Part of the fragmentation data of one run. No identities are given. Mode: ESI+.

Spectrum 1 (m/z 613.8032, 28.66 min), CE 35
<peaks>
[605.845,402]
[605.071,724]
[598.828,145]
[595.636,520]
[583.942,522]
[581.940,701]
[571.018,295]
[568.393,405]
[556.815,826]
[539.719,469]
[526.230,1000]
[524.212,266]
[486.036,495]
[356.172,468]
[265.220,495]
[227.099,723]
[223.170,233]
[221.280,308]
</peaks>

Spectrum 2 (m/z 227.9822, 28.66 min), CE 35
<peaks>
[186.922,1000]
</peaks>

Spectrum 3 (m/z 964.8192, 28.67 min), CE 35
<peaks>
[947.573,1000]
[946.626,171]
[931.848,385]
[912.761,202]
[891.201,85]
[889.223,181]
[727.928,323]
[533.366,300]
</peaks>

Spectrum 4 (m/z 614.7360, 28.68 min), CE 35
<peaks>
[597.258,401]
[596.006,488]
[588.171,808]
[586.909,175]
[581.046,133]
[573.182,162]
[555.398,1000]
[538.817,233]
[512.860,461]
</peaks>

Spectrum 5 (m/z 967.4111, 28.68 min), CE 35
<peaks>
[890.410,896]
[855.780,1000]
</peaks>

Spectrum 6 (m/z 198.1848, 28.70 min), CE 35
<peaks>
[179.923,172]
[170.055,130]
[156.962,1000]
[134.908,79]
[128.022,265]
[125.025,136]
[121.061,309]
[110.965,134]
[109.044,152]
[106.924,263]
[99.915,228]
[96.919,525]
[94.962,292]
[93.104,89]
[85.908,71]
[82.928,171]
[81.032,125]
[58.071,60]
</peaks>

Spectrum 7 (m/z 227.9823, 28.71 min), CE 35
<peaks>
[186.902,1000]
</peaks>

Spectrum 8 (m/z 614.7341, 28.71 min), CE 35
<peaks>
[596.742,295]
[573.788,649]
[570.205,64]
[294.278,1000]
[267.181,193]
</peaks>

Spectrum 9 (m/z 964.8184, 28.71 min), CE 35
<peaks>
[935.614,1000]
[876.133,720]
</peaks>

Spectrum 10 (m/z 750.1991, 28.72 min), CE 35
<peaks>
[731.491,294]
[722.859,1000]
[713.568,197]
[706.673,336]
[674.895,132]
[594.454,224]
</peaks>

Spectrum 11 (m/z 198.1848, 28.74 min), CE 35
<peaks>
[180.165,201]
[170.086,212]
[163.086,137]
[156.976,843]
[156.004,91]
[135.036,316]
[128.081,224]
[125.023,110]
[124.014,181]
[121.164,258]
[109.014,86]
[107.054,283]
[96.926,1000]
[95.037,211]
[93.083,276]
[82.906,514]
[80.897,218]
[71.999,274]
</peaks>

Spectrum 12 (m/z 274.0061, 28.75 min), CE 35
<peaks>
[266.916,81]
[257.099,335]
[255.944,1000]
[253.053,189]
[246.029,494]
[242.226,75]
[231.910,389]
[230.118,154]
[227.944,167]
[217.200,281]
[134.871,246]
</peaks>

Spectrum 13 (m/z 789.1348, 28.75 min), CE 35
<peaks>
[762.151,438]
[753.632,1000]
[643.197,1000]
</peaks>

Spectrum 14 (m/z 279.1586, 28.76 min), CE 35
<peaks>
[260.872,189]
[237.924,104]
[237.268,44]
[232.992,43]
[204.781,1000]
[167.020,108]
[149.066,114]
</peaks>

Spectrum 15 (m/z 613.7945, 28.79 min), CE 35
<peaks>
[606.443,424]
[587.285,1000]
[586.385,331]
[581.262,54]
[563.170,335]
[558.125,203]
[527.588,334]
[521.429,330]
[500.823,127]
[415.466,70]
[397.349,60]
[358.095,158]
[297.200,625]
[265.111,80]
</peaks>

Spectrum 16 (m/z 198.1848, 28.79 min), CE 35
<peaks>
[180.043,97]
[156.876,1000]
[127.961,132]
[121.060,117]
[111.046,108]
[99.882,147]
[97.015,203]
[94.907,135]
[82.996,139]
[78.965,74]
</peaks>

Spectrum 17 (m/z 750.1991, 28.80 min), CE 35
<peaks>
[731.591,562]
[726.181,1000]
[711.880,724]
[706.871,758]
[691.894,899]
[690.099,583]
[689.371,258]
</peaks>

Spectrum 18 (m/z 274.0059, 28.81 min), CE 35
<peaks>
[257.181,60]
[256.148,1000]
[255.140,423]
[250.997,157]
[245.907,174]
[232.926,646]
[231.038,93]
[227.935,635]
[216.112,99]
[211.205,112]
[200.980,121]
[179.973,54]
[164.991,80]
[163.803,58]
[162.127,57]
[137.855,65]
</peaks>

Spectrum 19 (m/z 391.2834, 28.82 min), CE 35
<peaks>
[350.732,47]
[347.753,152]
[346.005,43]
[320.144,44]
[292.074,53]
[286.065,53]
[280.050,678]
[279.231,280]
[261.719,133]
[198.818,55]
[167.837,111]
[167.107,419]
[150.025,596]
[148.865,1000]
</peaks>

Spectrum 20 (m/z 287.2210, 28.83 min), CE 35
<peaks>
[279.236,76]
[269.127,892]
[251.303,119]
[245.857,1000]
[244.978,255]
[243.083,61]
[231.108,100]
[229.158,57]
[227.183,145]
[223.089,250]
[202.948,52]
[176.919,77]
[175.085,305]
[171.969,113]
[157.194,47]
[147.986,70]
[119.129,55]
</peaks>

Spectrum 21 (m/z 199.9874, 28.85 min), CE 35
<peaks>
[158.930,1000]
</peaks>

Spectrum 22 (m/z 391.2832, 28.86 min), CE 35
<peaks>
[374.784,256]
[373.855,62]
[346.203,53]
[279.996,727]
[278.863,106]
[273.831,99]
[260.842,129]
[245.947,66]
[168.059,221]
[166.845,265]
[150.001,586]
[148.983,1000]
</peaks>

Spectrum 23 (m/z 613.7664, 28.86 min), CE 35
<peaks>
[596.203,1000]
[595.528,447]
[558.743,80]
[480.321,330]
[472.935,283]
[415.294,368]
[396.894,89]
[373.841,89]
</peaks>

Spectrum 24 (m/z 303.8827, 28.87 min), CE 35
<peaks>
[287.018,51]
[280.790,212]
[262.903,1000]
[218.998,77]
</peaks>

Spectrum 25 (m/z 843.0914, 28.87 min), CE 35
<peaks>
[833.572,1000]
[824.994,401]
[742.675,411]
[529.945,352]
[273.160,577]
</peaks>

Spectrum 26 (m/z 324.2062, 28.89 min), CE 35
<peaks>
[268.170,1000]
</peaks>

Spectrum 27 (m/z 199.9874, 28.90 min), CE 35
<peaks>
[158.822,1000]
</peaks>

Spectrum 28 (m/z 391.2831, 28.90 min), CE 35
<peaks>
[374.883,116]
[371.922,195]
[363.809,132]
[351.081,134]
[280.123,506]
[278.903,167]
[261.809,123]
[260.825,189]
[168.038,162]
[166.945,194]
[150.077,178]
[148.950,1000]
</peaks>

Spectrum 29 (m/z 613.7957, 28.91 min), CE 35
<peaks>
[596.306,413]
[576.855,496]
[557.135,494]
[556.081,1000]
[508.002,926]
[505.842,608]
[491.886,811]
[484.093,440]
[371.411,303]
[317.052,220]
[246.993,229]
</peaks>

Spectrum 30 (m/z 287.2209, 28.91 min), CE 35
<peaks>
[269.307,1000]
[258.004,222]
[255.861,232]
[246.009,423]
[245.069,123]
[241.079,269]
[227.862,169]
[225.152,275]
[222.976,200]
[205.100,116]
[186.868,134]
[174.975,707]
[173.059,245]
[171.037,162]
[165.014,148]
[162.925,102]
[149.108,91]
[147.098,238]
</peaks>

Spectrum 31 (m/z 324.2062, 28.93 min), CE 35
<peaks>
[268.176,1000]
</peaks>

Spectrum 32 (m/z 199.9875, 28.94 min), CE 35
<peaks>
[158.855,1000]
</peaks>

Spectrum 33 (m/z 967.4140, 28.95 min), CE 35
<peaks>
[840.639,419]
[815.169,1000]
[739.319,135]
[667.961,159]
[462.190,237]
</peaks>

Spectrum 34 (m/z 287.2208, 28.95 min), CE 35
<peaks>
[269.072,612]
[267.205,60]
[257.187,122]
[246.753,156]
[245.904,1000]
[244.140,199]
[225.148,110]
[223.081,111]
[217.069,45]
[213.129,95]
[198.930,108]
[163.013,129]
[149.068,73]
[122.923,74]
</peaks>

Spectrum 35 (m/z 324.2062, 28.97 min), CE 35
<peaks>
[268.175,1000]
</peaks>

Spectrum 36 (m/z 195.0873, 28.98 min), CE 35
<peaks>
[177.106,61]
[153.910,70]
[151.017,58]
[138.049,1000]
[133.041,136]
[88.963,107]
</peaks>

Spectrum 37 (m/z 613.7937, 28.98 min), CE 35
<peaks>
[613.794,369]
[605.745,778]
[596.384,588]
[587.765,502]
[584.157,345]
[578.272,92]
[523.769,481]
[415.167,1000]
[356.091,157]
</peaks>

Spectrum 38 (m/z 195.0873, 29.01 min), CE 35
<peaks>
[177.075,153]
[153.988,89]
[150.980,76]
[138.002,1000]
[132.988,120]
[88.979,86]
</peaks>

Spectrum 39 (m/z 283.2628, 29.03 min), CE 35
<peaks>
[267.191,62]
[265.214,1000]
[255.008,85]
[252.163,51]
[247.191,403]
[242.866,75]
[242.035,216]
[239.055,64]
[236.997,229]
[198.832,71]
[192.931,124]
[176.974,81]
[165.164,118]
[151.083,53]
[149.150,215]
[143.147,45]
[135.168,106]
</peaks>

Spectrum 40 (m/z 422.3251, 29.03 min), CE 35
<peaks>
[405.341,191]
[404.206,87]
[394.760,133]
[393.855,58]
[391.723,78]
[391.045,1000]
[388.104,50]
[386.079,224]
[376.038,50]
[254.275,66]
</peaks>

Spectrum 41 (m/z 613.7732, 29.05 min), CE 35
<peaks>
[610.260,100]
[597.837,1000]
[596.322,312]
[585.693,108]
[567.368,85]
[517.490,406]
</peaks>

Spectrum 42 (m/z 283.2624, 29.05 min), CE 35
<peaks>
[265.269,1000]
[250.922,56]
[247.215,346]
[241.956,86]
[238.051,64]
[189.021,49]
[166.838,61]
[156.809,49]
[138.874,72]
[132.971,166]
</peaks>

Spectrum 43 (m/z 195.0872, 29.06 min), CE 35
<peaks>
[177.112,122]
[139.080,46]
[137.942,1000]
[132.898,78]
</peaks>

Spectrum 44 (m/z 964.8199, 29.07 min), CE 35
<peaks>
[949.209,48]
[939.329,344]
[922.861,292]
[922.099,140]
[913.002,1000]
[856.994,136]
[854.389,127]
[749.513,142]
</peaks>

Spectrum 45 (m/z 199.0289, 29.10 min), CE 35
<peaks>
[181.199,176]
[163.061,49]
[157.948,1000]
[135.104,41]
[128.094,88]
[120.849,239]
[114.093,109]
[111.031,124]
[107.081,81]
[97.981,64]
[96.907,179]
[94.991,100]
[92.928,50]
[84.914,55]
[83.930,53]
[82.935,75]
[81.005,69]
[68.939,92]
</peaks>

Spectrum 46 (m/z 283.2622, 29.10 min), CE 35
<peaks>
[267.040,45]
[265.155,1000]
[247.251,382]
[241.832,153]
[241.099,128]
[227.025,41]
[195.040,50]
[185.097,47]
[176.994,153]
[132.904,61]
[108.946,57]
</peaks>

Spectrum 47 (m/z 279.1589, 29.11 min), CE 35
<peaks>
[261.021,124]
[251.208,52]
[204.929,1000]
[166.863,122]
[148.866,173]
</peaks>

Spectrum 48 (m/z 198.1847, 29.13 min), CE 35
<peaks>
[181.114,313]
[180.044,324]
[163.178,118]
[157.004,781]
[156.144,206]
[135.003,175]
[128.119,312]
[125.030,171]
[121.131,543]
[114.025,611]
[110.874,498]
[107.001,508]
[100.078,131]
[96.979,1000]
[94.952,400]
[84.997,203]
[82.991,751]
[80.926,249]
</peaks>

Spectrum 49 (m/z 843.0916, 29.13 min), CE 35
<peaks>
[824.486,108]
[805.100,433]
[799.698,232]
[796.587,141]
[704.155,1000]
</peaks>

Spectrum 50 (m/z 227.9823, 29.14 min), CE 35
<peaks>
[186.945,1000]
</peaks>

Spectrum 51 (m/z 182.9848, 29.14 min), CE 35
<peaks>
[141.890,1000]
</peaks>

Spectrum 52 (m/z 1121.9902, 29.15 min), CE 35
<peaks>
[991.033,95]
[990.051,1000]
[970.165,78]
[890.055,229]
[879.098,48]
[878.136,298]
[790.287,63]
[780.289,49]
[777.969,100]
[678.051,183]
[666.029,156]
[580.226,93]
[579.302,89]
[544.037,49]
</peaks>

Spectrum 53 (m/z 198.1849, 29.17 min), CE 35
<peaks>
[179.954,399]
[163.019,225]
[156.856,789]
[142.029,181]
[139.050,372]
[128.056,458]
[121.002,575]
[110.919,255]
[109.076,180]
[107.021,807]
[99.956,297]
[95.044,518]
[93.056,226]
[86.005,212]
[82.992,1000]
[80.930,231]
[72.005,204]
[69.017,327]
</peaks>

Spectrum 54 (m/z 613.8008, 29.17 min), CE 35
<peaks>
[609.720,210]
[596.757,714]
[595.974,227]
[592.359,433]
[575.138,1000]
[569.796,162]
[442.426,930]
[356.713,538]
[309.101,211]
[215.201,162]
</peaks>

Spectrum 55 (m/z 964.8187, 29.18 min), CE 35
<peaks>
[938.906,1000]
[688.081,936]
</peaks>

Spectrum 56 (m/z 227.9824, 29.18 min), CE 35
<peaks>
[210.186,93]
[186.902,1000]
</peaks>

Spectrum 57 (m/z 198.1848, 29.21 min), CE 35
<peaks>
[179.960,910]
[163.086,397]
[156.923,391]
[156.064,180]
[139.058,171]
[135.083,229]
[128.066,378]
[125.105,498]
[121.081,599]
[113.893,204]
[107.007,360]
[99.919,199]
[96.950,1000]
[95.006,584]
[92.978,176]
[82.985,830]
[81.006,248]
[68.943,338]
</peaks>

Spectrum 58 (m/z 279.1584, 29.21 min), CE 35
<peaks>
[261.162,129]
[204.859,1000]
[201.170,55]
[166.939,116]
[148.988,187]
</peaks>

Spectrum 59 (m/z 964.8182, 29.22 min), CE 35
<peaks>
[955.053,471]
[902.779,1000]
[734.453,296]
[663.918,215]
</peaks>

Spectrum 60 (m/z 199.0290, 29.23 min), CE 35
<peaks>
[181.117,356]
[157.942,1000]
[139.062,127]
[134.940,164]
[125.099,78]
[121.120,148]
[114.042,79]
[106.955,243]
[99.985,85]
[98.035,45]
[96.935,295]
[92.979,176]
[85.951,155]
[83.051,336]
[80.928,98]
[78.893,114]
[68.979,96]
[66.902,98]
</peaks>

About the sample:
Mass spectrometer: LTQ-FT (Thermo Fisher Scientific)
Run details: blank injection
Project: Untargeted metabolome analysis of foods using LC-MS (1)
